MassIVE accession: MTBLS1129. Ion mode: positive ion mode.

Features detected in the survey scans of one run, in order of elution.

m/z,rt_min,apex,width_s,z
522.596,8.52,1.1e4,4,1
166.102,8.52,5.1e3,3,-
706.588,8.52,3.4e3,3,-
147.933,8.52,2.7e3,3,-
607.387,8.52,2.7e3,8,-
473.361,8.53,1.1e4,4,1
685.436,8.53,1.0e4,10,1
584.489,8.53,6.9e3,4,1
540.461,8.53,6.4e3,4,1
474.360,8.53,2.7e3,3,-
230.141,8.53,2.7e3,6,-
468.400,8.53,2.1e3,4,-
915.548,8.53,2.0e3,10,1
512.427,8.53,7.3e3,4,1
242.285,8.53,2.2e3,7,-
385.347,8.54,1.3e4,5,1
367.334,8.54,9.3e3,5,1
242.282,8.55,2.3e3,3,-
270.279,8.56,2.0e3,2,-
217.107,8.57,7.2e3,4,-
889.527,8.58,3.9e3,15,-
744.554,8.59,5.4e3,13,-
271.158,8.59,2.4e3,2,-
167.032,8.60,3.4e3,4,-
149.022,8.60,1.1e4,5,-
429.241,8.60,7.2e3,4,1
166.106,8.60,5.4e3,26,-
121.028,8.60,3.7e3,5,-
706.596,8.61,2.9e3,7,-
217.104,8.61,7.7e3,6,-
220.023,8.61,4.9e3,52,-
353.144,8.61,2.0e3,15,-
190.110,8.62,2.1e3,10,-
220.026,8.65,4.7e3,2,-
401.546,8.65,1.0e4,2,-
383.330,8.65,3.8e3,4,1
782.851,8.66,6.4e3,10,-
872.536,8.66,4.6e3,11,1
820.523,8.66,3.1e3,14,1
728.571,8.66,2.2e3,9,-
828.550,8.66,2.1e3,4,-
383.204,8.66,4.0e3,33,-
745.481,8.66,2.4e3,4,-
769.589,8.66,2.0e3,6,-
814.571,8.67,3.4e3,6,1
306.131,8.67,2.3e3,18,1
459.302,8.67,1.2e4,3,1
481.285,8.67,4.4e3,3,1
504.362,8.67,3.7e3,3,1
347.176,8.67,2.1e3,4,-
403.239,8.68,4.2e3,3,1
248.055,8.68,4.0e3,24,-
792.582,8.70,3.5e3,11,-
166.103,8.71,4.8e3,2,-
229.139,8.72,7.9e3,3,-
708.493,8.72,3.4e3,7,-
516.390,8.73,2.1e3,11,-
217.104,8.74,8.2e3,16,-
766.572,8.75,4.8e3,12,1
321.316,8.76,1.2e4,3,1
270.279,8.76,2.4e3,3,1
190.109,8.76,2.2e3,5,-
788.621,8.76,3.2e3,2,-
270.282,8.76,2.6e3,9,-
303.302,8.76,2.5e3,3,1
152.118,8.76,2.0e3,10,-
166.105,8.77,5.6e3,19,-
550.629,8.78,6.5e3,5,-
229.142,8.79,7.7e3,11,-
171.151,8.80,2.0e3,17,-
190.106,8.81,2.2e3,8,-
230.144,8.83,2.3e3,2,-
472.359,8.83,2.0e3,3,-
312.327,8.84,1.4e4,4,1
217.107,8.85,7.8e3,3,-
472.366,8.86,2.1e3,4,-
419.315,8.87,5.1e3,6,1
441.297,8.87,9.4e3,6,1
807.569,8.89,1.0e4,16,-
406.270,8.89,2.9e3,5,-
226.157,8.91,2.0e3,5,-
732.554,8.93,1.1e4,21,1
754.536,8.93,5.4e3,24,-
561.505,8.93,3.7e3,5,1
520.509,8.94,1.5e4,7,1
230.141,8.94,2.3e3,9,-
560.502,8.95,9.5e3,6,-
229.142,8.96,7.0e3,4,-
755.538,8.96,2.1e3,23,-
209.204,9.00,1.6e4,2,-
312.328,9.00,1.1e4,2,-
393.214,9.00,7.4e3,2,-
310.311,9.00,6.8e3,1,-
167.995,9.00,4.6e3,2,-
382.316,9.00,2.8e3,2,-
179.064,9.00,2.3e3,1,-
313.335,9.00,2.2e3,2,-
149.931,9.02,4.9e3,103,-
218.151,9.02,2.1e3,18,-
270.279,9.02,2.6e3,2,-
229.139,9.03,7.1e3,7,-
102.091,9.06,2.4e3,29,-
455.313,9.06,2.8e3,8,-
147.932,9.07,4.4e3,35,-
270.275,9.07,2.7e3,4,-
226.157,9.07,2.4e3,4,-
230.141,9.09,2.0e3,9,-
217.104,9.11,7.4e3,4,-
229.142,9.12,6.7e3,2,-
383.329,9.12,3.0e3,3,1
230.144,9.13,2.1e3,2,-
236.070,9.15,3.6e3,5,-
781.554,9.16,1.3e4,32,-
427.310,9.17,2.0e3,7,-
147.931,9.19,3.9e3,30,-
229.142,9.23,6.7e3,5,-
338.340,9.23,3.7e3,26,-
217.104,9.25,7.8e3,6,-
236.070,9.27,3.7e3,4,-
217.107,9.28,7.5e3,2,-
220.026,9.28,4.7e3,3,-
383.329,9.29,4.5e3,3,1
166.104,9.34,5.2e3,17,-
794.607,9.37,2.2e3,20,1
270.282,9.39,2.2e3,4,-
354.280,9.40,2.0e3,3,-
429.372,9.47,5.4e3,3,1
312.329,9.50,7.2e3,3,-
310.313,9.50,6.5e3,2,-
141.000,9.50,5.5e3,1,-
167.994,9.50,4.4e3,1,-
132.056,9.50,3.9e3,1,-
318.928,9.50,2.9e3,1,-
339.343,9.50,2.2e3,2,-
179.063,9.50,2.2e3,3,-
236.073,9.51,4.4e3,15,-
768.588,9.51,2.2e3,25,-
152.119,9.51,2.1e3,15,-
229.142,9.53,9.2e3,4,-
248.055,9.53,4.1e3,94,-
230.141,9.53,2.3e3,20,-
354.288,9.53,2.2e3,2,-
152.115,9.55,2.4e3,4,-
531.406,9.57,1.1e4,3,-
783.569,9.58,6.6e3,43,-
139.097,9.60,2.1e3,55,-
354.282,9.61,2.1e3,21,-
147.929,9.64,2.3e3,2,-
785.581,9.64,2.5e3,2,-
147.933,9.66,2.0e3,2,-
164.118,9.69,2.5e3,48,-
785.586,9.69,2.5e3,14,-
787.610,9.72,2.3e3,2,-
218.148,9.73,2.5e3,5,-
230.141,9.75,2.5e3,10,-
787.599,9.75,2.2e3,4,-
152.119,9.75,2.2e3,6,-
429.370,9.75,3.0e3,6,1
787.602,9.76,2.1e3,12,-
236.073,9.79,4.9e3,7,-
383.329,9.80,7.0e3,4,1
152.118,9.82,2.4e3,22,-
147.930,9.83,2.2e3,5,-
236.070,9.84,4.4e3,12,-
147.932,9.88,2.1e3,2,-
218.151,9.89,2.7e3,15,-
136.021,9.91,4.4e3,169,-
416.363,9.91,4.2e3,4,-
738.549,9.93,7.4e3,5,1
116.106,9.94,2.4e3,69,-
236.073,9.97,4.6e3,5,-
209.202,10.00,1.6e4,1,-
332.335,10.00,1.3e4,3,-
338.341,10.00,7.2e3,2,-
393.215,10.00,7.0e3,2,-
280.097,10.00,5.8e3,11,-
318.931,10.00,3.4e3,2,-
453.169,10.00,3.1e3,2,-
302.078,10.00,2.0e3,1,-
217.104,10.01,1.2e4,67,-
149.081,10.01,4.8e3,115,-
768.581,10.01,2.1e3,16,-
236.070,10.01,5.5e3,5,1
489.361,10.01,2.0e3,28,-
229.139,10.02,1.1e4,45,1
472.364,10.03,2.3e3,47,-
850.551,10.03,2.3e3,50,-
787.598,10.05,2.0e3,5,-
333.150,10.05,2.0e3,42,-
428.335,10.06,2.9e3,49,-
354.286,10.07,2.3e3,27,-
220.023,10.08,6.3e3,111,-
133.073,10.08,2.0e3,29,-
641.512,10.09,4.3e3,8,1
385.345,10.10,8.2e3,4,1
229.139,10.11,1.0e4,31,-
722.552,10.11,3.0e3,5,1
226.948,10.12,7.4e3,4,-
558.483,10.17,8.2e3,4,1
518.494,10.17,4.9e3,4,1
139.096,10.17,2.4e3,46,-
492.476,10.18,2.2e3,4,-
615.492,10.18,3.6e3,6,1
245.099,10.19,2.7e3,70,-
621.440,10.19,2.1e3,50,-
811.601,10.20,3.2e3,20,-
472.360,10.20,2.4e3,4,-
832.583,10.21,5.7e3,20,1
236.070,10.21,5.8e3,16,-
445.365,10.22,3.2e3,4,1
163.098,10.22,3.2e3,167,-
362.926,10.22,2.7e3,10,-
472.365,10.23,2.3e3,11,-
810.597,10.23,7.0e3,21,-
229.142,10.24,1.1e4,8,-
362.921,10.28,2.3e3,3,-
226.948,10.36,8.1e3,3,-
472.363,10.39,2.3e3,13,-
236.073,10.39,5.4e3,4,-
354.286,10.40,2.0e3,15,-
781.546,10.43,2.3e3,3,-
139.099,10.43,2.2e3,3,-
876.572,10.45,2.4e3,7,-
110.071,10.46,5.6e3,145,-
236.070,10.47,5.5e3,5,-
147.931,10.47,2.4e3,37,-
123.091,10.49,1.1e4,142,-
137.107,10.49,3.9e3,112,-
164.117,10.49,3.6e3,12,-
152.118,10.49,2.9e3,12,-
167.154,10.49,2.7e3,2,-
147.933,10.49,2.4e3,3,-
176.117,10.49,2.2e3,62,-
141.001,10.50,8.9e3,1,-
338.344,10.50,8.3e3,1,-
280.098,10.50,6.5e3,2,-
167.994,10.50,5.9e3,2,-
393.215,10.50,5.8e3,2,-
316.931,10.50,4.0e3,1,-
370.354,10.50,3.2e3,1,-
382.318,10.50,3.2e3,1,-
225.199,10.50,2.8e3,3,-
122.096,10.50,2.6e3,11,-
482.825,10.50,2.0e3,2,-
138.102,10.51,9.1e3,74,-
150.102,10.51,7.4e3,15,-
109.075,10.51,5.6e3,142,-
162.102,10.51,3.7e3,145,-
111.091,10.51,1.4e4,13,1
166.106,10.51,9.2e3,16,-
274.273,10.51,4.8e3,4,-
190.107,10.51,3.1e3,77,-
175.097,10.51,2.7e3,16,-
139.097,10.51,2.3e3,6,-
100.111,10.52,1.1e4,5,1
97.076,10.53,6.0e3,70,-
663.497,10.56,2.3e3,4,-
236.070,10.57,8.6e3,5,1
437.191,10.57,5.0e3,3,1
229.142,10.57,9.9e3,3,-
185.114,10.57,6.7e3,141,-
338.339,10.57,3.8e3,8,-
337.104,10.58,3.3e3,3,-
605.440,10.58,2.4e3,4,-
361.235,10.58,1.7e4,3,-
359.239,10.58,1.2e4,3,-
713.445,10.58,9.1e3,3,-
123.963,10.58,5.7e3,2,-
326.876,10.58,5.6e3,3,-
301.075,10.58,5.2e3,4,-
254.138,10.58,4.6e3,2,-
441.297,10.58,4.2e3,3,-
316.931,10.58,3.7e3,2,-
447.903,10.58,3.6e3,2,-
561.414,10.58,2.8e3,4,-
204.123,10.58,2.6e3,14,-
243.941,10.58,2.3e3,2,-
649.468,10.58,2.2e3,3,-
165.112,10.59,1.4e4,3,-
217.104,10.59,1.3e4,7,-
121.964,10.59,1.3e4,1,-
148.086,10.59,7.9e3,16,-
189.113,10.59,5.5e3,17,-
191.128,10.59,2.5e3,15,-
620.436,10.59,1.1e4,3,-
524.272,10.59,9.1e3,1,-
664.467,10.59,7.9e3,2,-
432.277,10.59,5.0e3,2,-
327.200,10.59,4.9e3,5,-
213.111,10.59,3.9e3,1,-
858.589,10.60,1.6e4,2,-
818.598,10.60,1.6e4,2,-
721.474,10.60,1.4e4,2,-
393.209,10.60,1.2e4,1,-
709.582,10.60,1.0e4,1,-
309.088,10.60,8.6e3,2,-
306.896,10.60,7.3e3,2,-
870.550,10.60,1.7e4,1,-
842.521,10.60,1.6e4,2,-
385.901,10.60,1.2e4,1,-
828.538,10.60,1.2e4,2,-
837.614,10.60,1.2e4,3,-
896.549,10.60,9.0e3,2,-
856.574,10.60,8.8e3,2,-
868.538,10.60,8.6e3,2,-
328.895,10.60,8.0e3,1,-
364.256,10.60,7.9e3,3,-
820.613,10.60,7.6e3,2,-
845.537,10.60,7.6e3,1,-
805.068,10.60,7.5e3,2,-
860.617,10.60,7.3e3,3,-
894.544,10.60,6.8e3,1,-
738.528,10.60,6.3e3,3,-
240.965,10.60,6.0e3,2,-
829.553,10.60,4.5e3,2,-
972.479,10.60,3.4e3,1,-
463.741,10.61,1.7e4,2,2
751.053,10.61,1.7e4,1,-
198.939,10.61,1.6e4,2,-
577.519,10.61,1.6e4,3,1
793.073,10.61,1.5e4,1,1
385.278,10.61,1.5e4,2,-
477.756,10.61,1.5e4,2,-
764.058,10.61,1.5e4,1,1
689.559,10.61,1.4e4,2,-
386.760,10.61,1.4e4,2,-
815.698,10.61,1.4e4,2,-
425.783,10.61,1.3e4,2,-
394.749,10.61,1.2e4,2,2
426.319,10.61,1.1e4,2,2
410.765,10.61,1.1e4,2,-
707.540,10.61,1.0e4,2,-
797.626,10.61,1.0e4,3,-
750.039,10.61,9.7e3,1,-
257.939,10.61,9.6e3,2,-
395.758,10.61,9.5e3,2,2
490.811,10.61,9.2e3,3,-
339.220,10.61,9.0e3,2,-
594.485,10.61,8.6e3,2,-
369.741,10.61,8.5e3,2,-
729.583,10.61,8.4e3,2,-
361.272,10.61,8.2e3,2,-
476.750,10.61,7.7e3,1,-
736.586,10.61,7.3e3,2,-
473.735,10.61,7.2e3,2,-
476.306,10.61,6.9e3,3,-
422.229,10.61,6.6e3,2,-
846.499,10.61,6.6e3,2,-
786.070,10.61,5.6e3,1,-
216.950,10.61,5.5e3,2,-
346.259,10.61,5.4e3,2,-
360.221,10.61,5.1e3,2,-
384.285,10.61,5.0e3,2,-
526.298,10.61,4.7e3,2,-
611.538,10.61,4.6e3,2,-
599.497,10.61,4.4e3,3,-
377.739,10.61,4.4e3,2,-
384.792,10.61,4.2e3,2,-
423.768,10.61,4.1e3,2,-
803.521,10.61,4.0e3,3,-
583.509,10.61,3.7e3,3,-
464.349,10.61,3.7e3,2,-
437.783,10.61,3.2e3,2,-
145.979,10.61,3.2e3,2,-
925.512,10.61,3.2e3,3,-
520.335,10.61,3.0e3,1,-
343.286,10.61,1.6e4,2,2
601.518,10.61,1.6e4,3,1
748.526,10.61,1.5e4,2,-
627.534,10.61,1.4e4,3,1
405.786,10.61,1.3e4,2,2
381.741,10.61,1.3e4,2,2
716.518,10.61,1.2e4,2,-
575.505,10.61,1.2e4,3,1
472.732,10.61,1.1e4,3,2
242.913,10.61,1.1e4,5,-
143.980,10.61,1.0e4,2,-
605.549,10.61,8.8e3,3,1
370.245,10.61,8.5e3,3,2
730.584,10.61,8.5e3,2,-
717.583,10.61,8.1e3,2,-
331.842,10.61,7.8e3,11,-
360.843,10.61,7.5e3,3,-
391.272,10.61,7.4e3,3,-
382.749,10.61,5.6e3,2,-
484.730,10.61,5.1e3,3,-
599.504,10.61,4.7e3,3,-
625.518,10.61,4.4e3,3,-
503.327,10.61,4.4e3,2,-
380.767,10.61,4.2e3,2,-
401.877,10.61,3.8e3,3,-
370.352,10.61,3.6e3,3,-
537.712,10.61,3.5e3,2,-
702.541,10.62,1.7e4,2,-
248.900,10.62,1.4e4,19,-
100.956,10.62,1.4e4,4,-
337.178,10.62,1.1e4,2,-
421.225,10.62,1.0e4,2,-
289.888,10.62,8.6e3,2,-
471.721,10.62,7.7e3,3,-
